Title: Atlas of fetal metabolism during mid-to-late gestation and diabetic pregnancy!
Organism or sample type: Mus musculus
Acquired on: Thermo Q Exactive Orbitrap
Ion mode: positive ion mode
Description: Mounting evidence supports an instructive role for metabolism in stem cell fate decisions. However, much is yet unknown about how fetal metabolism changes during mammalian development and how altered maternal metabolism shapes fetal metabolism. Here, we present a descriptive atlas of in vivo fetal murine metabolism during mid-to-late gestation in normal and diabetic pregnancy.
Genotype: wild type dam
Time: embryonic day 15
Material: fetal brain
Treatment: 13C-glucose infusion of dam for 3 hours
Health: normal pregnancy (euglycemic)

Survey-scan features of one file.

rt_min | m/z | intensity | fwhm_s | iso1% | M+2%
24.22 | 212.0241 | 4.9e3 | 87 | - | -
24.22 | 216.9788 | 3.9e3 | 47 | - | -
24.22 | 181.1331 | 3.8e3 | 29 | - | -
24.28 | 230.1300 | 4.0e3 | 22 | - | -
24.28 | 327.1692 | 3.2e3 | 26 | - | -
24.33 | 135.1166 | 6.6e3 | 69 | - | -
24.33 | 135.0803 | 4.7e3 | 183 | - | -
24.33 | 462.1450 | 3.9e3 | 54 | - | -
24.33 | 452.3934 | 3.6e3 | 51 | - | -
24.33 | 196.9945 | 3.3e3 | 29 | - | -
24.40 | 212.1638 | 3.6e3 | 22 | - | -
24.52 | 224.0909 | 4.1e3 | 83 | - | -
24.58 | 208.1077 | 3.6e3 | 33 | - | -
24.64 | 155.0811 | 4.0e3 | 25 | - | -
24.70 | 215.1384 | 3.6e3 | 87 | - | -
24.76 | 212.0096 | 1.6e4 | 69 | - | -
24.76 | 327.0767 | 5.8e3 | 65 | - | -
24.82 | 171.1201 | 6.6e3 | 90 | - | -
24.82 | 212.1175 | 5.9e3 | 18 | - | -
24.82 | 123.1168 | 3.8e3 | 36 | - | -
24.82 | 164.1360 | 3.6e3 | 54 | - | -
24.88 | 212.1045 | 2.0e4 | 61 | - | -
24.88 | 258.2784 | 6.3e3 | 87 | - | -
24.88 | 468.3879 | 4.1e3 | 94 | - | -
24.88 | 241.1790 | 4.1e3 | 108 | - | -
24.94 | 251.1269 | 5.0e3 | 137 | - | -
24.94 | 231.1583 | 4.4e3 | 108 | - | -
24.94 | 154.1222 | 4.0e3 | 68 | - | -
24.94 | 148.0965 | 3.5e3 | 36 | - | -
25.00 | 247.2260 | 4.9e3 | 189 | - | -
25.00 | 209.1530 | 4.4e3 | 225 | - | -
25.06 | 226.1219 | 6.3e3 | 65 | - | -
25.06 | 209.0600 | 4.8e3 | 44 | - | -
25.06 | 209.1938 | 4.4e3 | 105 | - | -
25.06 | 191.1274 | 4.3e3 | 119 | - | -
25.06 | 199.0964 | 4.2e3 | 83 | - | -
25.06 | 193.1430 | 4.0e3 | 58 | - | -
25.12 | 239.1283 | 7.4e3 | 197 | - | -
25.12 | 239.2365 | 4.9e3 | 72 | - | -
25.12 | 243.1947 | 4.5e3 | 112 | - | -
25.12 | 257.2212 | 4.3e3 | 256 | - | -
25.12 | 424.3617 | 4.2e3 | 137 | - | -
25.12 | 139.0751 | 4.2e3 | 134 | - | -
25.18 | 104.0990 | 4.8e3 | 50 | - | -
25.18 | 177.0855 | 4.2e3 | 112 | - | -
25.18 | 180.1128 | 4.2e3 | 36 | - | -
25.18 | 179.1063 | 4.1e3 | 40 | - | -
25.18 | 184.0965 | 3.7e3 | 47 | - | -
25.24 | 230.2472 | 6.8e4 | 43 | 14 | -
25.24 | 242.1744 | 4.3e3 | 116 | - | -
25.24 | 174.0758 | 3.8e3 | 39 | - | -
25.30 | 201.1481 | 5.1e3 | 148 | - | -
25.30 | 198.1486 | 4.0e3 | 86 | - | -
25.36 | 304.2989 | 1.4e4 | 54 | - | -
25.42 | 219.1949 | 5.1e3 | 137 | - | -
25.42 | 366.2093 | 5.0e3 | 64 | - | -
25.42 | 229.1262 | 4.8e3 | 241 | - | -
25.42 | 198.0548 | 4.2e3 | 50 | - | -
25.42 | 234.0905 | 4.1e3 | 50 | - | -
25.42 | 285.1797 | 3.7e3 | 43 | - | -
25.48 | 171.1053 | 6.4e3 | 169 | - | -
25.48 | 135.1166 | 6.1e3 | 154 | - | -
25.48 | 343.2046 | 5.1e3 | 131 | - | -
25.48 | 324.1432 | 4.5e3 | 165 | - | -
25.48 | 204.0861 | 4.2e3 | 39 | - | -
25.48 | 215.1572 | 4.0e3 | 180 | - | -
25.48 | 364.3406 | 3.2e3 | 21 | - | -
25.59 | 171.1199 | 7.4e3 | 67 | - | -
25.59 | 422.1834 | 4.2e3 | 53 | - | -
25.59 | 239.0408 | 4.1e3 | 25 | - | -
25.59 | 452.3934 | 4.1e3 | 47 | - | -
25.59 | 380.3357 | 4.0e3 | 94 | - | -
25.65 | 212.1249 | 2.1e4 | 28 | - | -
25.65 | 177.0855 | 4.5e3 | 95 | - | -
25.71 | 212.0617 | 3.8e4 | 64 | - | -
25.71 | 171.0881 | 1.1e4 | 68 | - | -
25.71 | 104.0593 | 4.7e3 | 50 | - | -
25.71 | 393.2845 | 4.0e3 | 54 | - | -
25.71 | 139.0864 | 4.0e3 | 39 | - | -
25.71 | 113.0599 | 3.7e3 | 39 | - | -
25.77 | 212.1774 | 4.1e4 | 14 | - | -
25.77 | 202.2161 | 2.8e4 | 43 | - | -
25.77 | 228.2680 | 9.0e3 | 82 | - | -
25.77 | 134.0807 | 5.2e3 | 175 | - | -
25.77 | 194.1289 | 4.2e3 | 46 | - | -
25.83 | 410.1834 | 4.3e3 | 43 | - | -
25.83 | 380.1900 | 4.0e3 | 42 | - | -
25.83 | 218.2111 | 3.5e3 | 64 | - | -
25.89 | 194.1538 | 7.9e3 | 144 | - | -
25.95 | 212.1309 | 2.4e4 | 46 | - | -
25.95 | 170.0810 | 4.4e3 | 92 | - | -
26.01 | 214.2524 | 5.3e3 | 95 | - | -
26.01 | 241.1441 | 4.5e3 | 131 | - | -
26.01 | 89.0713 | 4.2e3 | 25 | - | -
26.01 | 238.1990 | 3.7e3 | 61 | - | -
26.07 | 341.2171 | 5.6e3 | 141 | - | -
26.07 | 243.1947 | 4.3e3 | 43 | - | -
26.07 | 306.2991 | 3.5e3 | 28 | - | -
26.13 | 327.0770 | 5.6e3 | 45 | - | -
26.13 | 104.0826 | 4.7e3 | 39 | - | -
26.13 | 239.0404 | 4.5e3 | 67 | - | -
26.13 | 226.1591 | 3.9e3 | 42 | - | -
26.19 | 212.1276 | 3.8e4 | 25 | - | -
26.19 | 171.1730 | 1.4e4 | 21 | - | -
26.19 | 319.1654 | 4.1e3 | 174 | - | -
26.25 | 212.0585 | 3.1e4 | 21 | - | -
26.25 | 212.0095 | 1.6e4 | 38 | - | -
26.25 | 268.1030 | 4.7e3 | 81 | - | -
26.25 | 159.1935 | 4.7e3 | 42 | - | -
26.25 | 191.1274 | 4.1e3 | 52 | - | -
26.25 | 331.1853 | 3.8e3 | 25 | - | -
26.30 | 226.1219 | 4.7e3 | 42 | - | -
26.30 | 285.1798 | 4.6e3 | 38 | - | -
26.30 | 287.2208 | 4.1e3 | 167 | - | -
26.30 | 209.0595 | 3.6e3 | 21 | - | -
26.37 | 174.1849 | 6.0e3 | 49 | - | -
26.42 | 200.2368 | 1.0e4 | 67 | - | -
26.42 | 213.1953 | 6.4e3 | 74 | - | -
26.42 | 214.2162 | 5.7e3 | 39 | - | -
26.42 | 138.0911 | 4.3e3 | 185 | - | -
26.48 | 158.1901 | 4.5e4 | 63 | - | -
26.48 | 242.1746 | 4.4e3 | 64 | - | -
26.48 | 366.2095 | 4.3e3 | 94 | - | -
26.54 | 251.1268 | 4.8e3 | 77 | - | -
26.54 | 223.1684 | 4.6e3 | 204 | - | -
26.54 | 452.3932 | 4.1e3 | 38 | - | -
26.60 | 186.2213 | 4.0e4 | 141 | 13 | -
26.60 | 370.1849 | 4.9e3 | 222 | - | -
26.65 | 171.1062 | 5.8e3 | 45 | - | -
26.65 | 254.1492 | 4.2e3 | 59 | - | -
26.65 | 179.1063 | 3.8e3 | 35 | - | -
26.65 | 209.1938 | 3.6e3 | 56 | - | -
26.71 | 212.0132 | 4.3e4 | 81 | - | -
26.71 | 184.0965 | 4.1e3 | 35 | - | -
26.83 | 245.2102 | 5.0e3 | 203 | - | -
26.83 | 240.1352 | 4.3e3 | 38 | - | -
26.83 | 153.0504 | 3.7e3 | 25 | - | -
26.88 | 316.2835 | 4.2e3 | 45 | - | -
26.94 | 340.0401 | 4.8e3 | 18 | - | -
26.94 | 393.2848 | 4.4e3 | 45 | - | -
26.94 | 240.1223 | 4.1e3 | 25 | - | -
26.94 | 347.1953 | 4.0e3 | 70 | - | -
27.01 | 309.1799 | 4.5e3 | 202 | - | -
27.01 | 212.1218 | 4.2e3 | 42 | - | -
27.01 | 262.9426 | 3.5e3 | 42 | - | -
27.06 | 174.1486 | 4.9e3 | 45 | - | -
27.12 | 215.1385 | 4.7e3 | 147 | - | -
27.12 | 142.0262 | 3.3e3 | 18 | - | -
27.24 | 212.0106 | 3.7e4 | 21 | - | -
27.24 | 212.0581 | 3.2e4 | 49 | - | -
27.24 | 215.1571 | 4.5e3 | 49 | - | -
27.24 | 199.0963 | 4.2e3 | 39 | - | -
27.24 | 113.0598 | 4.2e3 | 59 | - | -
27.29 | 212.1364 | 1.3e4 | 133 | - | -
27.29 | 171.0886 | 1.0e4 | 123 | - | -
27.29 | 299.1593 | 4.2e3 | 59 | - | -
27.29 | 205.1180 | 4.0e3 | 24 | - | -
27.29 | 312.1432 | 3.7e3 | 32 | - | -
27.35 | 224.0909 | 4.3e3 | 80 | - | -
27.35 | 333.1884 | 4.1e3 | 31 | - | -
27.41 | 240.1224 | 4.2e3 | 24 | - | -
27.47 | 212.1789 | 3.3e4 | 28 | - | -
27.47 | 186.9522 | 4.6e3 | 21 | - | -
27.47 | 194.1288 | 4.2e3 | 38 | - | -
27.47 | 433.0407 | 4.2e3 | 42 | - | -
27.47 | 421.3208 | 3.9e3 | 24 | - | -
27.53 | 216.2318 | 5.1e3 | 31 | - | -
27.53 | 422.1830 | 4.6e3 | 56 | - | -
27.58 | 208.9343 | 4.2e3 | 56 | - | -
27.64 | 118.1004 | 6.0e3 | 45 | - | -
27.64 | 175.1075 | 3.9e3 | 21 | - | -
